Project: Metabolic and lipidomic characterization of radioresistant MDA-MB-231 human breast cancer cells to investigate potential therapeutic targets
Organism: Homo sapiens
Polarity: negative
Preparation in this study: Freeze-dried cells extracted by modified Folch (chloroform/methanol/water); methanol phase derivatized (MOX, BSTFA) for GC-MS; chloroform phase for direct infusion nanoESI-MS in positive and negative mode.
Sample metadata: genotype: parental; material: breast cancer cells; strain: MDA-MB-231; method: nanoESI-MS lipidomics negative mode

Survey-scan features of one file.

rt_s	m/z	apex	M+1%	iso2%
52	598.1	3.0e3	-	-
52	758.1	5.2e3	-	-
52	616.0	5.0e3	-	-
52	819.5	4.5e3	-	-
52	784.3	4.3e3	-	-
52	888.6	3.9e3	-	-
52	540.4	3.1e3	-	-
52	1014.5	3.0e3	81	-
52	507.2	2.7e3	-	-
52	568.4	4.6e3	48	-
52	833.6	4.1e3	-	-
52	580.3	4.0e3	-	-
52	792.5	3.5e3	-	-
52	1014.5	3.4e3	-	-
52	1041.5	3.1e3	-	-
52	778.5	2.8e3	-	-
52	842.3	2.6e3	-	-
52	634.2	2.5e3	-	-
53	863.6	6.1e3	-	-
53	576.1	3.6e3	-	-
53	1038.4	2.8e3	-	-
53	807.0	4.5e3	-	-
53	533.2	3.8e3	-	-
53	556.5	3.7e3	-	-
53	838.4	3.1e3	-	-
53	817.4	2.4e3	-	-
53	607.1	5.7e3	-	-
53	568.6	3.5e3	-	-
53	837.5	3.1e3	-	-
53	759.4	6.2e3	-	-
53	511.1	6.1e3	-	-
53	567.2	4.5e3	-	-
53	613.4	3.2e3	-	-
53	620.5	3.1e3	-	-
53	818.5	6.5e3	-	-
53	835.6	5.8e3	-	-
53	578.3	4.4e3	-	-
53	617.1	3.5e3	-	-
53	722.7	3.2e3	-	-
53	1064.3	3.1e3	-	-
53	610.6	6.6e3	-	-
53	748.6	5.2e3	67	-
53	1066.5	4.3e3	-	-
53	805.6	3.4e3	-	-
53	556.3	2.9e3	-	-
53	575.8	2.9e3	-	-
53	844.5	2.6e3	-	-
53	548.8	2.5e3	-	-
53	508.5	2.4e3	-	-
53	718.6	5.3e3	-	-
53	810.1	3.8e3	-	-
53	550.1	3.3e3	-	-
53	533.0	3.2e3	-	-
53	630.6	3.1e3	-	-
53	821.5	3.1e3	47	-
53	864.3	3.0e3	-	-
54	616.5	4.2e3	-	-
54	1040.5	3.8e3	-	-
54	1086.9	3.3e3	-	-
54	812.5	3.1e3	-	-
54	762.6	2.8e3	69	-
54	565.7	6.1e3	-	-
54	861.7	5.3e3	-	-
54	606.7	4.9e3	-	-
54	597.1	3.6e3	-	-
54	639.9	2.8e3	-	-
54	568.2	6.6e3	-	-
54	615.9	5.2e3	-	-
54	613.2	4.4e3	58	-
54	776.6	4.3e3	-	-
54	832.4	4.1e3	-	-
54	836.7	4.0e3	-	-
54	550.1	3.7e3	-	-
54	1014.5	3.0e3	-	-
54	761.1	6.4e3	54	-
54	836.5	4.6e3	-	-
54	888.8	4.1e3	75	-
54	775.6	3.8e3	-	-
54	806.5	3.7e3	-	-
54	820.5	2.8e3	-	-
54	1040.5	2.8e3	-	-
54	805.1	2.7e3	-	-
54	838.4	2.7e3	-	-
54	557.0	5.0e3	-	-
54	784.9	4.8e3	-	-
54	834.9	3.7e3	-	-
54	722.5	3.2e3	49	-
54	774.4	3.2e3	-	-
54	773.6	3.1e3	-	-
54	721.6	3.1e3	-	-
54	844.5	2.9e3	-	-
54	732.3	2.7e3	64	-
54	578.1	6.5e3	-	-
54	618.1	3.7e3	-	-
54	615.1	3.5e3	-	-
54	1062.6	2.8e3	-	-
54	812.2	2.6e3	-	-
54	1069.0	2.5e3	-	-
54	808.7	5.5e3	-	-
54	582.0	3.7e3	-	-
54	883.6	3.1e3	-	-
54	552.3	3.0e3	-	-
54	1040.9	2.9e3	-	-
54	553.1	2.4e3	-	-
54	766.5	2.4e3	-	-
54	784.0	5.5e3	-	-
54	806.5	3.6e3	-	-
54	532.7	3.1e3	-	-
54	816.5	2.6e3	-	-
55	557.2	4.1e3	-	-
55	590.4	3.2e3	-	-
55	1065.1	2.5e3	-	-
55	886.6	6.1e3	-	-
55	785.2	5.9e3	-	-
55	600.2	3.6e3	-	-
55	588.5	3.4e3	-	-
55	509.8	3.0e3	-	-
55	778.6	2.9e3	-	-
55	567.1	4.8e3	-	-
55	836.1	3.4e3	-	-
55	792.4	3.1e3	-	-
55	507.0	3.0e3	-	-
55	1065.9	2.8e3	-	-
55	821.5	2.7e3	67	-
55	569.1	2.6e3	-	-
55	820.5	2.6e3	-	-
55	858.6	2.5e3	-	-
55	623.0	2.4e3	-	-
55	1039.6	3.1e3	-	-
55	859.6	2.6e3	-	-
55	847.5	2.5e3	-	-
55	596.2	5.8e3	-	-
55	582.3	5.6e3	-	-
55	789.2	5.4e3	-	-
55	609.8	5.2e3	-	-
55	569.2	3.2e3	-	-
55	774.7	2.9e3	-	-
55	576.1	3.9e3	-	-
55	539.9	3.7e3	-	-
55	777.4	3.2e3	-	-
55	812.5	3.2e3	-	-
55	783.5	3.2e3	-	-
55	508.5	3.0e3	-	-
55	626.3	2.7e3	-	-
55	640.4	2.7e3	-	-
55	804.6	2.5e3	-	-
55	1069.8	2.5e3	-	-
55	750.5	2.4e3	-	-
55	607.2	5.3e3	-	-
55	834.4	3.8e3	-	-
55	719.7	3.1e3	-	-
55	512.1	3.0e3	-	-
55	599.3	2.6e3	-	-
55	857.5	2.4e3	-	-
55	613.9	3.4e3	-	-
55	614.5	2.9e3	-	-
56	818.4	5.5e3	-	-
56	539.4	4.7e3	-	-
56	582.0	4.6e3	-	-
56	816.6	3.4e3	-	-
56	831.6	2.9e3	-	-
56	1041.8	2.6e3	-	-
56	635.0	2.6e3	-	-
56	890.6	2.4e3	-	-
56	758.0	6.3e3	55	-
56	833.6	4.3e3	-	-
56	861.6	3.8e3	-	-
56	805.5	3.2e3	-	-
56	1067.9	3.2e3	-	-
56	846.5	2.5e3	-	-
56	1037.0	2.4e3	-	-
56	616.1	6.5e3	56	-
56	595.2	6.1e3	-	-
56	597.0	3.8e3	-	-
56	775.5	3.4e3	-	-
56	766.7	3.2e3	54	-
56	640.1	2.8e3	-	-
56	776.8	2.7e3	-	-
56	615.4	2.4e3	-	-
56	568.4	5.7e3	-	-
56	808.7	5.0e3	-	-
56	606.3	4.4e3	-	-
56	1042.7	2.9e3	-	-
56	1040.0	2.8e3	-	-
56	761.2	6.5e3	-	-
56	718.6	5.5e3	-	-
56	595.4	5.3e3	-	-
56	590.2	3.7e3	-	-
56	1040.6	3.6e3	88	-
56	1040.2	3.0e3	-	-
56	750.7	3.0e3	-	-
56	600.1	2.7e3	-	-
56	749.5	2.5e3	-	-
56	510.7	4.5e3	-	-
56	1067.5	3.3e3	85	-
56	722.6	3.3e3	48	-
56	630.5	3.1e3	-	-
56	811.5	3.1e3	-	-
56	605.9	2.5e3	-	-
56	642.0	2.4e3	-	-
56	612.4	5.2e3	-	-
56	790.6	4.7e3	-	-
56	818.1	3.2e3	-	-
56	631.5	2.4e3	-	-
57	760.9	6.6e3	-	-
57	818.4	5.5e3	-	-
57	540.2	4.3e3	-	-
57	550.2	4.0e3	-	-
57	630.9	2.7e3	-	-
57	1012.5	2.8e3	-	-
57	1064.7	3.2e3	-	-
57	539.9	3.1e3	-	-
57	763.5	2.8e3	-	-
57	886.6	6.6e3	-	-
57	591.2	4.0e3	-	-
57	507.2	3.3e3	-	-
57	576.0	3.1e3	-	-
57	812.9	2.6e3	-	-
57	630.1	2.4e3	-	-
57	611.3	5.7e3	-	-
57	836.6	4.4e3	-	-
57	596.7	3.5e3	-	-
57	533.5	3.1e3	-	-
57	804.6	3.0e3	-	-
57	640.9	2.8e3	-	-
57	716.5	2.7e3	-	-
57	1013.6	2.7e3	-	-
57	790.4	5.8e3	45	-
57	834.2	3.2e3	-	-
57	633.4	2.9e3	-	-
57	554.4	2.6e3	-	-
57	1066.6	4.2e3	62	-
57	889.7	3.3e3	-	-
57	764.5	3.2e3	-	-
57	508.3	2.9e3	-	-
57	600.9	2.4e3	-	-
58	538.3	6.8e3	-	-
58	593.2	3.5e3	-	-
58	862.8	2.9e3	-	-
58	635.2	2.9e3	-	-
58	773.6	2.5e3	-	-
58	857.5	2.4e3	-	-
58	616.1	5.9e3	-	-
58	606.7	4.1e3	-	-
58	832.8	3.1e3	-	-
58	816.5	3.0e3	-	-
58	808.2	6.3e3	-	-
58	789.6	5.6e3	-	-
58	820.6	3.4e3	61	-
58	533.4	3.2e3	-	-
58	579.0	3.1e3	-	-
58	872.6	2.5e3	-	-
58	721.6	2.5e3	-	-
58	807.4	6.3e3	78	-
58	863.6	6.2e3	66	-
58	583.5	5.5e3	-	-
58	608.0	5.5e3	-	-
58	746.6	3.3e3	-	-
58	620.1	3.0e3	-	-
58	615.0	2.9e3	-	-
58	744.7	2.6e3	-	-
58	610.9	6.6e3	-	-
58	587.9	5.4e3	-	-
58	888.6	4.1e3	-	-
58	591.7	3.6e3	-	-
58	593.2	3.4e3	-	-
58	509.8	3.2e3	-	-
58	511.7	3.0e3	-	-
58	512.1	2.9e3	-	-
58	846.5	2.5e3	-	-
58	789.2	5.7e3	-	-
58	556.9	4.6e3	-	-
58	551.2	3.6e3	-	-
58	775.6	3.4e3	-	-
58	633.0	2.9e3	-	-
58	599.9	2.7e3	-	-
58	597.7	2.7e3	-	-
58	766.7	2.6e3	-	-
58	835.6	6.2e3	68	-
58	818.4	5.6e3	-	-
58	790.4	5.1e3	-	-
58	558.1	4.2e3	-	-
58	784.6	3.8e3	-	-
58	746.6	3.7e3	-	-
58	580.4	3.6e3	-	-
58	719.6	3.5e3	53	-
58	581.1	3.4e3	-	-
58	883.6	3.3e3	-	-
58	750.6	3.0e3	-	-
58	1037.7	2.8e3	-	-
58	624.3	2.8e3	-	-
58	507.4	2.5e3	-	-
58	582.6	6.4e3	-	-
58	759.5	6.1e3	-	-
58	758.1	5.7e3	-	-
58	762.4	4.1e3	-	-
58	1066.6	3.7e3	-	-
58	617.2	3.3e3	-	-
58	552.1	3.2e3	-	-
58	615.6	2.8e3	-	-
58	865.6	2.6e3	-	-
58	853.5	2.6e3	-	-
58	1014.6	2.4e3	-	-
59	889.6	4.3e3	-	-
59	773.6	3.5e3	-	-
59	719.6	3.4e3	-	-
59	579.7	2.8e3	-	-
59	635.9	2.6e3	-	-
59	783.9	3.9e3	-	-
59	1065.5	3.4e3	-	-
59	578.9	3.2e3	-	-
59	805.9	3.0e3	-	-
59	642.1	2.6e3	-	-
59	791.5	3.0e3	76	-
59	1060.4	2.7e3	-	-
59	863.6	6.1e3	-	-
59	1062.6	3.0e3	-	-
59	811.4	2.6e3	-	-
59	776.3	2.5e3	-	-
59	1087.0	2.5e3	109	-
59	783.1	2.4e3	-	-
59	567.3	4.4e3	-	-
59	806.6	4.4e3	-	-
59	861.6	4.3e3	-	-
59	632.8	3.5e3	-	-
59	614.3	3.3e3	-	-
59	722.6	2.8e3	-	-
59	745.7	2.4e3	-	-
59	592.2	4.7e3	-	-
59	831.7	3.7e3	-	-
59	617.1	3.4e3	-	-
59	764.6	2.8e3	-	-
59	859.6	2.7e3	-	-
59	611.5	4.7e3	-	-
59	765.5	3.3e3	-	-
59	1041.4	3.1e3	-	-
59	1038.5	2.8e3	-	-
59	633.1	2.6e3	-	-
59	1088.8	2.4e3	-	-
59	634.8	3.0e3	-	-
60	578.0	4.6e3	-	-
60	589.1	4.6e3	-	-
60	590.0	3.9e3	-	-
60	591.1	3.7e3	-	-
60	556.8	3.7e3	-	-
60	857.5	2.6e3	-	-
60	838.4	2.5e3	-	-
60	1063.6	2.4e3	-	-
60	761.5	6.2e3	-	-
60	886.6	5.6e3	-	-
60	805.6	3.6e3	-	-
60	556.5	3.6e3	-	-
60	552.3	3.4e3	58	-
60	600.1	3.2e3	-	-
60	532.9	3.0e3	-	-
60	1086.3	2.6e3	-	-
60	551.6	2.6e3	-	-
60	608.8	6.4e3	-	-
60	790.4	5.5e3	-	-
60	808.4	5.4e3	-	-
60	587.7	4.8e3	-	-
60	576.1	4.2e3	-	-
60	864.6	3.6e3	-	-
60	626.1	2.7e3	-	-
60	1042.1	2.4e3	-	-
60	511.1	6.0e3	-	-
60	718.6	5.9e3	-	-
60	819.5	3.9e3	-	-
60	845.5	2.5e3	71	-
60	606.1	2.5e3	-	-
60	567.9	4.9e3	-	-
60	809.9	3.6e3	-	-
60	580.3	3.5e3	-	-
60	749.6	3.2e3	-	-
60	774.5	3.1e3	-	-
60	633.0	3.1e3	-	-
60	1067.0	2.9e3	-	-
60	614.3	2.8e3	-	-
60	539.7	2.4e3	-	-
60	807.5	6.6e3	-	-
60	608.2	6.3e3	-	-
60	533.2	3.3e3	-	-
60	540.3	3.1e3	-	-
60	615.1	3.0e3	-	-
60	888.3	2.8e3	-	-
60	598.0	2.5e3	-	-
60	819.7	2.5e3	-	-
60	759.6	5.2e3	-	-
60	834.6	3.8e3	-	-
60	1041.7	3.1e3	-	-
60	816.4	3.0e3	-	-
60	1037.7	2.9e3	-	-
60	622.0	2.4e3	-	-
60	596.2	6.1e3	52	-
60	591.4	3.3e3	-	-
60	810.6	3.2e3	-	-
60	883.6	2.9e3	-	-
60	744.6	2.4e3	-	-
61	592.1	5.0e3	-	-
61	508.4	3.4e3	-	-
